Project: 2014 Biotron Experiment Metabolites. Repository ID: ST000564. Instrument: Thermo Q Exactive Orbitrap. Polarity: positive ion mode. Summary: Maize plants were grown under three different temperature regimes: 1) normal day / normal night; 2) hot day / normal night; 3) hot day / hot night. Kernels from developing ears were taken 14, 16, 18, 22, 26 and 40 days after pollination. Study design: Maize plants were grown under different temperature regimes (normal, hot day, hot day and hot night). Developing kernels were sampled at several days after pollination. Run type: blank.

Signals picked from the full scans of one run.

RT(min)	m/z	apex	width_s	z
9.49	104.5325	1.1e5	44	-
9.49	226.0502	8.1e4	192	-
9.50	214.1132	6.2e4	4	-
9.50	201.1125	5.0e4	8	-
9.50	161.0598	4.0e4	3	-
9.50	191.1277	2.5e5	8	1
9.50	83.0810	8.3e4	13	-
9.50	266.1725	4.9e4	5	-
9.50	90.0087	4.8e4	3	-
9.50	236.1859	4.5e4	8	-
9.51	250.1417	1.2e5	3	-
9.51	228.1595	4.5e4	3	-
9.52	112.5200	5.8e4	3	-
9.52	110.0084	4.1e4	4	-
9.53	211.1695	2.6e5	4	1
9.53	90.0089	5.5e4	3	-
9.53	274.2380	5.4e4	3	-
9.53	122.5330	4.4e4	3	-
9.53	193.1589	4.1e4	3	-
9.53	83.0591	8.6e4	2	-
9.54	267.1358	3.9e4	4	-
9.54	175.0939	5.3e4	3	-
9.55	94.5461	1.8e5	14	-
9.56	103.5325	7.1e4	46	-
9.57	111.0557	7.8e4	25	-
9.57	83.0413	7.7e4	9	-
9.57	90.5074	1.2e5	8	-
9.57	122.5440	5.4e4	1	-
9.58	296.9710	1.2e5	216	-
9.58	90.0089	5.4e4	6	-
9.58	131.1070	4.7e4	8	-
9.58	389.2512	7.9e4	7	-
9.58	162.0022	5.1e4	11	-
9.58	156.0676	3.9e4	7	-
9.59	216.1596	1.6e5	4	-
9.59	198.1490	1.1e5	5	-
9.60	224.1624	7.8e4	4	-
9.60	122.5828	5.5e4	23	-
9.60	238.1415	5.3e4	4	-
9.60	89.0088	4.7e4	14	-
